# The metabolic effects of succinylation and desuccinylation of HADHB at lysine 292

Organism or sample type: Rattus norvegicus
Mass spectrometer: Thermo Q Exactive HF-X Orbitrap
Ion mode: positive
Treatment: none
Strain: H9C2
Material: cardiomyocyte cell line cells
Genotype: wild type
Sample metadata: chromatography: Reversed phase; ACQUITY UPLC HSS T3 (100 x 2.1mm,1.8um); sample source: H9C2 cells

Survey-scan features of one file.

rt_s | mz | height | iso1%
393 | 811.6779 | 3.9e6 | -
393 | 803.6336 | 3.3e6 | -
393 | 327.3370 | 2.8e6 | -
393 | 847.6471 | 2.0e6 | -
393 | 237.1116 | 1.8e6 | -
393 | 123.5828 | 1.8e6 | -
393 | 146.0812 | 1.1e6 | -
394 | 717.5931 | 1.1e7 | -
394 | 227.2008 | 7.1e6 | -
394 | 722.5048 | 4.7e6 | -
394 | 837.6168 | 3.2e6 | -
394 | 508.3765 | 2.8e6 | -
394 | 318.1915 | 2.3e6 | -
394 | 170.0964 | 1.4e6 | -
394 | 78.2871 | 9.7e5 | -
395 | 744.5893 | 7.7e6 | -
395 | 766.5701 | 6.9e6 | -
395 | 437.3204 | 3.6e6 | -
395 | 702.5523 | 7.5e6 | -
395 | 343.2921 | 6.2e6 | -
395 | 749.5290 | 4.9e6 | -
395 | 572.3360 | 4.2e6 | -
395 | 195.1378 | 4.1e6 | -
395 | 335.2782 | 3.8e6 | -
395 | 835.6038 | 3.6e6 | -
395 | 295.2267 | 3.3e6 | -
395 | 745.5499 | 2.9e6 | -
395 | 359.2916 | 2.7e6 | -
395 | 354.1020 | 2.2e6 | -
395 | 800.6091 | 2.2e6 | -
395 | 486.3630 | 1.7e6 | -
395 | 255.1951 | 1.6e6 | -
395 | 109.0651 | 1.4e6 | -
395 | 286.2018 | 1.1e6 | -
396 | 389.3441 | 1.1e7 | 24
396 | 385.2734 | 6.6e6 | 29
396 | 776.5508 | 6.5e6 | -
396 | 721.5598 | 5.5e6 | -
396 | 386.3270 | 5.3e6 | -
396 | 234.1855 | 5.1e6 | -
396 | 770.5717 | 4.2e6 | -
396 | 231.1380 | 3.9e6 | -
396 | 846.6545 | 3.6e6 | -
396 | 269.1750 | 3.6e6 | -
396 | 201.1635 | 3.1e6 | -
396 | 194.1540 | 2.9e6 | -
396 | 178.1229 | 2.7e6 | -
396 | 337.2731 | 2.5e6 | -
396 | 270.2791 | 2.3e6 | -
396 | 529.3077 | 2.3e6 | -
396 | 122.0600 | 1.6e6 | -
396 | 311.2216 | 1.3e6 | -
397 | 780.5473 | 8.1e6 | 55
397 | 219.1014 | 3.8e6 | -
397 | 352.3058 | 3.0e6 | -
397 | 159.1169 | 1.9e6 | -
397 | 79.9902 | 1.8e6 | -
397 | 177.1271 | 1.7e6 | -
397 | 86.9503 | 9.1e5 | -
398 | 353.0995 | 1.0e7 | -
398 | 768.5904 | 9.8e6 | 44
398 | 744.5566 | 9.1e6 | 36
398 | 716.5658 | 9.0e6 | -
398 | 806.5638 | 9.0e6 | 65
398 | 372.2918 | 9.0e6 | 27
398 | 731.5350 | 7.2e6 | -
398 | 327.2970 | 6.2e6 | 32
398 | 238.0353 | 5.8e6 | -
398 | 796.5880 | 4.7e6 | -
398 | 81.3930 | 4.1e6 | -
398 | 692.5644 | 3.8e6 | -
398 | 676.5401 | 3.2e6 | -
398 | 299.2575 | 3.2e6 | -
398 | 84.6191 | 2.6e6 | -
398 | 820.6134 | 2.5e6 | -
398 | 484.2816 | 2.5e6 | -
398 | 90.0651 | 1.7e6 | -
398 | 125.5704 | 1.7e6 | -
398 | 480.3448 | 1.6e6 | -
398 | 190.1499 | 1.6e6 | -
398 | 564.2793 | 1.3e6 | -
398 | 308.2788 | 1.2e6 | -
398 | 87.6222 | 1.1e6 | -
398 | 802.6218 | 1.0e7 | 49
398 | 766.5792 | 9.9e6 | 50
398 | 209.1532 | 9.5e6 | -
398 | 763.5984 | 8.1e6 | -
398 | 748.5924 | 7.9e6 | -
398 | 792.5927 | 7.6e6 | 62
398 | 704.5248 | 7.4e6 | 54
398 | 252.1588 | 6.9e6 | -
398 | 374.3638 | 6.9e6 | -
398 | 690.5565 | 6.5e6 | 43
398 | 346.3116 | 6.1e6 | -
398 | 461.3671 | 5.8e6 | 47
398 | 84.5074 | 4.7e6 | -
398 | 678.5078 | 4.7e6 | 37
398 | 656.5275 | 4.5e6 | 55
398 | 147.0804 | 4.3e6 | -
398 | 344.2988 | 4.1e6 | -
